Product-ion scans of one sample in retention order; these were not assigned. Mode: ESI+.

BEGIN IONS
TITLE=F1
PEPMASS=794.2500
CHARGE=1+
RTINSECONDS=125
137.0473 32
153.0546 45
166.0499 151
181.0370 106
194.0449 183
196.0605 623
197.0640 58
208.0603 25
212.0553 119
224.0553 999
225.0591 141
242.0658 550
243.0692 67
493.2816 32
END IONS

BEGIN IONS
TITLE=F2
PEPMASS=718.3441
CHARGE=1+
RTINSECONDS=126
98.0969 54
100.0772 28
112.1124 24
119.0493 30
155.1179 107
214.1915 43
229.2023 69
251.0703 62
265.0859 175
266.0894 31
322.1440 28
419.1963 24
450.2385 43
464.2543 59
476.2541 29
493.2809 999
494.2840 373
495.2867 41
END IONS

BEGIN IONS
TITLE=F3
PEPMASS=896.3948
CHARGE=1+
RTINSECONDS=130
98.0969 47
112.1124 29
119.0493 31
155.1179 87
214.1917 39
229.2021 73
251.0701 61
265.0857 161
266.0895 35
322.1495 26
450.2388 41
464.2542 62
476.2544 33
493.1820 31
493.2124 41
493.2808 999
494.2840 357
495.2861 41
END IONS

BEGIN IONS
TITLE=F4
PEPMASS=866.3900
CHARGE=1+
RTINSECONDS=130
98.0969 43
100.0773 27
119.0508 29
155.1179 98
196.0607 24
212.1757 22
214.1914 40
229.2022 63
251.0699 58
265.0858 181
266.0891 31
322.1448 24
450.2380 33
464.2538 58
476.2547 25
493.2808 999
494.2841 370
495.2863 42
END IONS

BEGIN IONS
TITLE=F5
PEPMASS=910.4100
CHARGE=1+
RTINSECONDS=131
98.0969 48
100.0761 28
112.1123 26
119.0493 30
129.1387 22
155.1178 104
214.1914 38
229.2022 71
251.0701 71
265.0857 183
266.0894 32
322.1432 28
450.2385 36
464.2541 56
476.2548 30
493.2809 999
494.2839 356
495.2866 34
END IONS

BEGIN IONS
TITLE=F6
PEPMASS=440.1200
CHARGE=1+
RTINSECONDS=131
95.0108 263
96.0187 311
97.0265 303
113.0212 317
125.0211 226
127.0384 239
128.0447 210
141.0523 288
157.0473 345
158.0549 148
169.0471 550
185.0420 396
186.0497 225
230.0420 194
231.0473 202
246.0372 686
409.0978 999
410.1022 288
END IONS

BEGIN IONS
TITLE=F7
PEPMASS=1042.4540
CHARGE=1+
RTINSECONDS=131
98.0969 50
100.0763 23
112.1137 28
119.0494 24
155.1179 93
214.1947 28
229.2020 64
251.0700 58
265.0858 160
266.0892 29
322.1436 24
450.2387 36
464.2545 51
465.2581 20
476.2567 27
493.2809 999
494.2840 368
495.2871 29
END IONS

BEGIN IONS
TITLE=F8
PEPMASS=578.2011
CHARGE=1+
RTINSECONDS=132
130.0669 53
138.0551 37
140.0706 79
150.0552 48
153.0548 39
157.0760 273
158.0795 32
166.0499 32
181.0369 85
196.0605 478
203.0815 999
204.0851 130
214.0710 80
224.0555 93
225.0668 38
325.1181 126
342.1445 270
343.1539 61
END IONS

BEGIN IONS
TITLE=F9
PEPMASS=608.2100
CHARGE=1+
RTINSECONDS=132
130.0652 41
155.0576 24
157.0760 290
158.0796 34
168.0655 25
170.0811 187
203.0815 999
204.0849 136
244.0817 31
285.1239 21
295.1074 20
297.1227 27
309.1231 24
355.1288 130
356.1316 30
372.1553 297
373.1584 81
END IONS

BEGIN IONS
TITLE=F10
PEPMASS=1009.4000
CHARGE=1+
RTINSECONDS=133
98.0969 45
112.1124 25
155.1179 92
214.1914 36
229.2022 60
251.0699 57
265.0857 147
266.0895 27
322.1438 26
450.2376 38
464.2544 59
476.2539 30
493.2807 999
494.2839 337
495.2859 31
515.2629 57
516.2656 75
517.2679 27
END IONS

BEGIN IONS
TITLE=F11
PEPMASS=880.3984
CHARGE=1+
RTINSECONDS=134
98.0968 42
100.0760 23
112.1123 24
119.0493 27
129.1386 20
155.1178 90
214.1912 35
229.2021 65
251.0699 57
265.0855 155
266.0891 29
322.1431 25
450.2383 36
464.2539 58
476.2540 27
493.2806 999
494.2836 354
495.2863 35
END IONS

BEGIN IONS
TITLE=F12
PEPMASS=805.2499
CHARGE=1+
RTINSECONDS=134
95.0495 25
122.0601 25
123.0442 40
137.0471 40
153.0544 54
166.0498 999
167.0533 91
181.0368 111
194.0447 251
195.0502 40
196.0603 723
197.0636 76
208.0602 36
224.0551 191
225.0619 70
226.0707 93
238.0707 25
256.0812 49
END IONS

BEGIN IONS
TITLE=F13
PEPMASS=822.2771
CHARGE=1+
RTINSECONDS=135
137.0470 37
153.0545 69
164.0340 24
166.0498 328
167.0534 34
168.0655 20
181.0368 134
194.0447 101
196.0603 999
197.0637 107
224.0552 354
225.0617 109
226.0707 70
238.0707 32
256.0812 237
257.0847 29
END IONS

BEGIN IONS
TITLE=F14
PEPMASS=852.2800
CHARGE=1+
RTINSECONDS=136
137.0471 42
153.0545 66
164.0341 20
168.0654 20
181.0368 133
196.0604 999
197.0638 106
224.0552 371
225.0616 117
238.0706 25
256.0813 267
257.0846 34
END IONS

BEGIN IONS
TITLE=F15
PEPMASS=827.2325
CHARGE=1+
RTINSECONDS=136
96.0187 140
113.0212 147
125.0210 117
128.0446 119
141.0522 124
157.0472 149
166.0499 250
169.0471 256
185.0420 320
186.0496 135
230.0422 130
231.0473 321
246.0371 259
379.0872 360
409.0977 999
410.1026 325
440.1161 279
493.2806 139
END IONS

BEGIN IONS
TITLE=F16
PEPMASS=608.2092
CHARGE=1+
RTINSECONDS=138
130.0651 43
157.0761 261
158.0796 34
166.0499 112
170.0812 214
195.0529 32
203.0815 999
204.0850 148
244.0811 29
297.1235 20
309.1230 20
355.1288 103
356.1320 25
372.1554 217
373.1586 52
END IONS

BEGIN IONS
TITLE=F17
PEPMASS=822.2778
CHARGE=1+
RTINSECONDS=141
137.0471 39
153.0545 66
164.0342 21
166.0499 325
167.0534 31
181.0369 133
194.0448 98
196.0604 999
197.0638 106
224.0553 362
225.0617 114
226.0707 74
238.0706 29
256.0813 245
257.0845 34
END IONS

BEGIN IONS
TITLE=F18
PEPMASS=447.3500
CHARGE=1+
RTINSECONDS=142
95.0506 28
127.0407 66
137.0484 30
147.0460 98
166.0499 882
181.0372 126
184.0605 130
194.0446 163
196.0605 503
224.0351 37
224.0554 999
226.0737 32
242.0700 75
285.1324 97
287.0545 124
299.0589 46
329.0691 30
447.3523 30
END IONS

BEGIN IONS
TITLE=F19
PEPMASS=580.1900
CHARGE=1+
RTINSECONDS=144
137.0471 74
153.0545 87
161.0596 39
164.0340 26
168.0678 24
181.0369 170
196.0604 999
197.0638 115
224.0553 197
225.0624 96
238.0707 23
256.0813 35
END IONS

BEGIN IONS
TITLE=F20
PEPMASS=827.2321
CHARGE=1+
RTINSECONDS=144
95.0108 120
96.0186 148
97.0264 141
113.0212 163
125.0211 127
128.0446 137
141.0522 159
157.0471 173
169.0471 260
185.0420 339
186.0496 148
230.0422 128
231.0473 306
246.0370 285
379.0871 378
409.0976 999
410.1025 312
440.1160 295
END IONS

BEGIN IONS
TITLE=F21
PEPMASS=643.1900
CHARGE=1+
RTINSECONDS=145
95.0496 37
110.0602 25
122.0601 28
123.0442 46
137.0473 59
138.0553 33
153.0546 59
166.0499 999
167.0535 95
181.0369 141
194.0448 189
195.0504 35
196.0605 820
197.0639 84
224.0553 152
225.0625 66
226.0707 49
256.0815 35
END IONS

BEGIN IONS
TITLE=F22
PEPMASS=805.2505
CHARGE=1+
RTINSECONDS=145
95.0496 24
122.0602 28
123.0442 47
137.0471 47
138.0553 27
153.0545 68
166.0499 999
167.0533 92
181.0369 114
194.0448 244
195.0505 41
196.0604 731
197.0637 76
224.0553 183
225.0621 65
226.0709 87
256.0814 50
END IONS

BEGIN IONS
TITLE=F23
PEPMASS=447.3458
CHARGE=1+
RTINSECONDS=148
85.0295 53
97.0295 48
123.0455 45
127.0403 36
147.0443 270
148.0474 172
166.0500 999
181.0380 41
194.0446 266
196.0605 456
199.1355 54
224.0559 203
226.0740 116
251.1307 45
251.1679 42
284.1328 99
285.1321 183
287.0594 149
END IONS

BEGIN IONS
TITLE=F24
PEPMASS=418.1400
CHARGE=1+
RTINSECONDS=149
85.0290 50
137.0472 120
153.0546 117
154.0519 66
166.0498 176
167.0726 50
177.1273 107
181.0368 205
193.0889 49
194.0448 494
195.1381 149
196.0604 999
197.0638 108
223.1325 71
224.0552 90
225.0628 77
241.1433 49
372.1072 53
END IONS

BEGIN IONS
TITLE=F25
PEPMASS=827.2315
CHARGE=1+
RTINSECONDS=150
96.0187 122
97.0265 124
113.0212 116
125.0212 109
127.0386 101
128.0446 107
157.0473 146
166.0500 112
169.0472 222
185.0420 287
186.0496 118
230.0425 117
231.0474 307
246.0373 241
379.0871 372
409.0979 999
410.1031 344
440.1168 298
END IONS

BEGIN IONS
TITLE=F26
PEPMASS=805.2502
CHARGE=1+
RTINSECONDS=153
122.0603 29
123.0445 44
137.0489 40
138.0550 30
153.0545 63
166.0499 999
167.0535 90
181.0367 114
194.0448 256
195.0533 41
196.0605 664
197.0639 68
207.0683 25
208.0643 31
224.0552 170
225.0621 67
226.0710 108
256.0814 50
END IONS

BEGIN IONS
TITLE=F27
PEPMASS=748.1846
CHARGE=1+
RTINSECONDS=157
152.0725 41
166.0524 72
177.0570 45
315.0471 50
315.0972 278
316.1059 56
333.1073 79
343.0380 639
344.0415 121
371.0331 955
372.0367 203
388.9972 57
389.0437 999
390.0475 200
391.0533 45
407.0541 941
408.0652 187
493.2914 42
END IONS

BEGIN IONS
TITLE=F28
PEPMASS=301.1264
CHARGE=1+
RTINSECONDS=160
81.0713 18
95.0870 15
113.0249 12
123.1169 32
137.0599 33
141.0927 17
157.0858 13
161.0619 46
167.0701 23
202.1070 22
219.0675 13
221.1203 14
229.0833 23
229.1045 419
230.1078 49
267.1270 15
287.0822 12
301.1258 999
END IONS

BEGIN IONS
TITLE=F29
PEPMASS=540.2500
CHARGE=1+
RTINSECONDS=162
131.0873 59
137.0598 93
159.0805 174
167.0703 144
175.0754 113
187.0752 312
189.0912 97
207.0661 53
207.1048 142
219.1015 848
220.1048 114
237.1120 999
238.1156 194
317.0888 63
332.1125 749
333.1162 161
360.1075 265
361.1124 67
END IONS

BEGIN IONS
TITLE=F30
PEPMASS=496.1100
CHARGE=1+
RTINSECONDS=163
127.0004 974
140.0080 243
141.0522 517
149.0598 398
150.0630 207
169.0107 897
169.0471 884
177.0546 309
181.0860 299
183.0265 222
209.0809 783
210.0842 652
227.0524 529
243.0473 334
255.0473 388
271.0423 494
465.0876 999
466.0912 300
END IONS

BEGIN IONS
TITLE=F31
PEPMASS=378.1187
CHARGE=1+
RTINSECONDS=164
109.0287 44
166.0523 21
181.1225 28
185.0267 61
208.0601 34
272.0914 28
300.0912 24
302.0712 31
316.0876 39
317.0887 125
318.0981 33
332.1126 999
333.1159 224
334.1188 31
360.1076 149
361.1196 33
END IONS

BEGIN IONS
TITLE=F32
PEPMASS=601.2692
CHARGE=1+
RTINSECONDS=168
127.0407 43
133.0649 58
161.0597 70
167.0701 58
181.0494 124
181.1038 39
193.0889 38
199.1118 333
200.1151 67
227.0756 41
227.0863 51
227.1066 999
228.1100 179
232.0743 37
245.1171 105
371.1483 65
389.1591 185
390.1618 58
END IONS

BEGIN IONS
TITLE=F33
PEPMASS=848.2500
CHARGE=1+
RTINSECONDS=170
109.0287 38
123.0442 32
127.0391 49
137.0616 30
138.0549 25
149.0473 47
151.0389 26
165.0421 40
166.0499 999
167.0533 95
175.0417 25
194.0447 372
195.0505 55
196.0614 29
207.0651 86
208.0637 194
226.0709 256
227.0743 32
END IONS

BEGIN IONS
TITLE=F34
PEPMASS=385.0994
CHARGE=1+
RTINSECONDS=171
81.0348 27
85.0290 37
99.0455 22
109.0299 32
127.0407 59
137.0599 39
147.0457 25
166.0499 999
167.0536 88
175.0389 65
178.0498 81
195.0527 327
196.0569 43
201.0578 58
207.0651 170
211.0422 60
END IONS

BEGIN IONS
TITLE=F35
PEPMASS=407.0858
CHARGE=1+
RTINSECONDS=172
85.0298 114
95.0870 131
123.1186 108
127.0404 110
141.0544 129
166.0524 236
167.0537 242
169.0472 999
181.1224 163
183.1405 144
185.0446 156
201.1287 126
211.1359 148
215.0404 211
229.1254 280
245.1169 286
247.1322 263
391.1749 198
END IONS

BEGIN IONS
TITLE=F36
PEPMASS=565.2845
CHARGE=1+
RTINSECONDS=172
127.0408 39
151.0390 32
163.0390 101
166.0502 59
175.0413 27
177.0546 81
181.0495 97
207.0652 101
331.2088 300
332.2120 66
403.0594 70
403.2303 434
404.2344 114
445.2393 35
493.2622 190
494.2659 47
505.2625 27
565.2831 999
END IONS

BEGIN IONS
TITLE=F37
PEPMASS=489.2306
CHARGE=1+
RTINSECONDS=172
85.0299 36
97.0297 24
109.0302 31
113.0978 31
127.0407 33
145.0305 44
166.0501 80
177.0547 134
181.0521 26
285.0993 85
287.0734 59
311.1090 24
347.0541 24
347.0949 449
348.0977 64
427.2305 42
433.1765 31
489.2303 999
END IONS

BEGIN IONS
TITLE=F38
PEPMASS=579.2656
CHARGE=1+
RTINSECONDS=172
145.0287 80
151.0389 88
166.0499 98
175.0416 72
177.0546 407
181.0494 144
207.0653 156
213.1275 70
273.1671 152
345.1884 389
346.1981 91
387.1973 63
417.2093 420
418.2148 89
507.2414 194
508.2471 68
519.2440 65
579.2623 999
END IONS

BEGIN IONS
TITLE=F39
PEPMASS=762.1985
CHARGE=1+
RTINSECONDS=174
139.0640 20
166.0519 25
177.0571 38
207.0683 59
343.0444 21
357.0605 79
374.0566 42
385.0492 96
402.9857 32
403.0592 999
404.0622 268
405.0605 40
421.0174 23
421.0697 476
422.0728 115
423.0786 25
529.1005 28
547.1106 28
END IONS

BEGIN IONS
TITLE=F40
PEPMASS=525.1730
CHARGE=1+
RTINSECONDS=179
81.0341 33
85.0290 27
97.0288 38
109.0300 39
125.0599 40
127.0391 36
151.0390 999
152.0424 121
152.0727 30
169.0494 214
170.0530 24
178.0522 26
194.0450 27
295.0809 110
313.0915 77
END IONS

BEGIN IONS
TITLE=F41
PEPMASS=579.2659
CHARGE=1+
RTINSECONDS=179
85.0290 31
110.0604 77
122.0604 45
123.0444 41
127.0389 70
138.0549 319
166.0498 999
175.0386 32
177.0546 135
194.0446 113
207.0649 81
273.1661 51
345.1880 135
346.1939 29
417.2091 143
418.2104 33
507.2408 82
579.2623 289
END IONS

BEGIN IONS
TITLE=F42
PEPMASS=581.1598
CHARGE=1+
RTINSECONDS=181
95.0495 24
97.0289 27
110.0604 97
122.0602 40
123.0443 37
127.0391 64
138.0550 321
139.0601 27
166.0499 999
167.0535 95
177.0550 20
194.0449 101
207.0683 22
403.0593 21
END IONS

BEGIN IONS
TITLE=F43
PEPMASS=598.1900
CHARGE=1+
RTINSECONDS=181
97.0289 23
110.0605 57
122.0602 36
123.0443 26
127.0391 61
138.0550 278
139.0585 22
166.0500 999
167.0534 101
194.0449 141
195.0519 21
208.0639 20
447.3468 21
END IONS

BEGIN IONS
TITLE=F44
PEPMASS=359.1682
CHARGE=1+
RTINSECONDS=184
95.0868 16
97.0296 18
102.0920 46
109.1024 15
123.1186 28
137.0601 30
178.0524 58
179.0551 18
214.0526 26
215.1251 114
256.2315 20
287.1024 22
287.1464 684
288.0876 14
288.1498 117
301.1181 147
359.1676 999
END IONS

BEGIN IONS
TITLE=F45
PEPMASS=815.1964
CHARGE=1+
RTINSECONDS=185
97.0289 113
145.0284 92
167.0341 41
177.0546 364
178.0587 29
207.0683 27
291.0867 36
301.0705 39
315.0488 34
316.0626 23
331.0810 999
332.0842 207
507.1132 69
END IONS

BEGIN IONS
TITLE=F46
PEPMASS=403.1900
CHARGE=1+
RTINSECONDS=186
85.0298 47
123.0458 47
123.1185 31
145.1029 32
166.0499 999
167.0726 52
178.0524 48
187.1507 31
194.0478 197
205.1617 41
208.0638 134
224.0589 33
226.0714 70
273.1722 42
331.1365 31
331.1725 544
332.1826 115
403.1942 624
END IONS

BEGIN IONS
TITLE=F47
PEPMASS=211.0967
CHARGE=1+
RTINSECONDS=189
91.0558 52
93.0715 75
95.0509 71
110.0619 86
121.0666 139
123.0459 49
130.0883 61
149.0620 355
150.0655 50
161.0625 43
166.0524 271
166.0630 49
167.0729 999
168.0762 117
181.0889 340
182.0925 48
194.0481 221
211.0997 69
END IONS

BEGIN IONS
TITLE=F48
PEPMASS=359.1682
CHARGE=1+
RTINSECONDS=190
123.1180 16
133.0664 28
177.0566 18
178.0525 43
215.1252 132
216.1307 16
256.2312 21
287.1010 20
287.1463 669
288.1505 101
359.1676 999
END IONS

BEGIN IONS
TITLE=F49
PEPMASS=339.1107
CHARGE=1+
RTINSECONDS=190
81.0342 65
85.0290 32
97.0300 22
109.0300 52
117.0352 32
127.0406 39
137.0616 87
145.0285 315
146.0320 40
149.0619 22
167.0724 21
177.0547 999
178.0584 124
187.0783 30
251.1105 22
279.1059 22
311.1323 28
321.0979 71
END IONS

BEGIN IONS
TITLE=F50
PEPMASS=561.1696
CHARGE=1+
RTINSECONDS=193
103.0394 79
127.0408 122
141.0523 241
145.0495 79
147.0654 306
169.0472 999
192.0631 341
234.0737 426
249.0966 82
292.1153 100
308.1104 102
320.1109 199
336.1054 524
337.1108 181
354.1161 88
382.1111 112
530.1507 494
531.1553 221
END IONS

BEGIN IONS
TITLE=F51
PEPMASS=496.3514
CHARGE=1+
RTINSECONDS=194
81.0347 60
85.0290 295
93.0711 62
95.0870 78
97.0300 123
109.0300 119
127.0392 304
145.0515 82
203.1458 83
231.1411 81
249.1484 575
250.1555 109
280.2636 148
298.2743 199
316.2846 197
334.2953 999
335.2979 235
496.3525 480
END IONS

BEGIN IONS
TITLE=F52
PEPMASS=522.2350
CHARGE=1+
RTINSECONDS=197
85.0299 26
103.0558 38
121.0650 65
127.0408 32
131.0509 70
148.0519 107
149.0599 181
150.0652 27
162.0312 50
163.0778 62
177.0547 155
181.0863 56
191.0704 242
192.0763 65
209.0842 134
224.1082 40
237.0757 999
238.0790 154
END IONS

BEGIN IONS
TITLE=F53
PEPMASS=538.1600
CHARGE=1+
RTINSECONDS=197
81.0341 42
81.0713 32
85.0291 41
97.0299 45
109.0300 49
111.0457 26
125.0599 51
127.0407 66
137.0615 24
151.0390 999
152.0425 97
152.0706 187
166.0500 57
169.0496 168
181.0495 55
231.1393 30
295.0813 86
313.0921 40
END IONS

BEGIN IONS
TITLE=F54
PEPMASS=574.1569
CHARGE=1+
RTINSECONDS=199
85.0298 57
97.0300 29
103.0394 60
109.0299 27
123.0094 56
127.0407 107
141.0185 51
145.0284 232
145.0515 43
163.0601 46
169.0131 381
170.0189 45
177.0328 26
177.0546 999
178.0581 121
195.0679 27
233.1575 33
363.0711 82
END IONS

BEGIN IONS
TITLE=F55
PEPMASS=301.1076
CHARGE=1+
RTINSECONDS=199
81.0713 54
91.0556 58
95.0868 62
105.0703 92
109.0299 47
123.1183 72
125.0250 46
133.0649 100
137.0616 195
153.0569 46
157.1034 53
161.0597 999
162.0656 126
181.0495 288
215.0729 47
241.0898 62
256.1008 70
269.0805 181
END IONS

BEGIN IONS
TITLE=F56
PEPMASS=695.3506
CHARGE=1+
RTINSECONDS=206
113.0977 67
127.0406 51
131.0716 24
147.0455 21
177.0548 84
207.0680 51
389.2502 252
390.2610 61
461.2725 249
462.2754 105
503.2932 57
533.2927 436
534.2955 138
563.3114 44
575.3140 22
623.3235 233
624.3420 65
695.3460 999
END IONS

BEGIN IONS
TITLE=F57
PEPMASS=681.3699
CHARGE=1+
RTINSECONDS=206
85.0297 8
109.0295 8
145.0296 8
175.0420 22
177.0547 42
207.0656 31
314.1432 23
447.2926 236
448.2958 73
505.2837 9
519.3140 205
520.3197 58
521.3311 9
609.2545 14
609.3453 390
610.3486 154
611.3641 19
681.3671 999
END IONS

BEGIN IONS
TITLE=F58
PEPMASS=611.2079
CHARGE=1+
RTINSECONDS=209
119.0494 36
127.0407 26
147.0440 68
175.0389 273
176.0452 31
207.0652 999
208.0686 131
351.1071 56
369.1185 50
END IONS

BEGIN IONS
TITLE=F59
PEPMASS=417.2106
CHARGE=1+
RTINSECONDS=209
97.0299 48
109.0300 39
127.0406 35
145.0302 39
166.0522 61
167.0573 27
167.0703 144
171.1179 22
177.0551 62
181.0499 77
191.0731 53
196.0636 57
273.1672 356
274.1752 51
345.1479 42
345.1883 775
346.1927 149
417.2095 999
END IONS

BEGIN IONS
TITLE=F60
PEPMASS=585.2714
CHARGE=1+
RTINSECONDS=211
85.0291 175
127.0408 146
145.0515 88
167.0704 225
181.0499 156
181.0860 112
211.1122 999
212.1154 199
213.1279 529
214.1315 118
216.0394 102
229.1225 184
287.1638 135
373.1708 103
395.2236 251
423.2253 166
441.2269 121
585.2713 233
END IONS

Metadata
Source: Zea mays
Mass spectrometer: Q-Exactive
Sample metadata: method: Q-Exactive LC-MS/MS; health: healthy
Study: 3D-Maize I
Tags: Maize, Metabolomics, LC-MS/MS
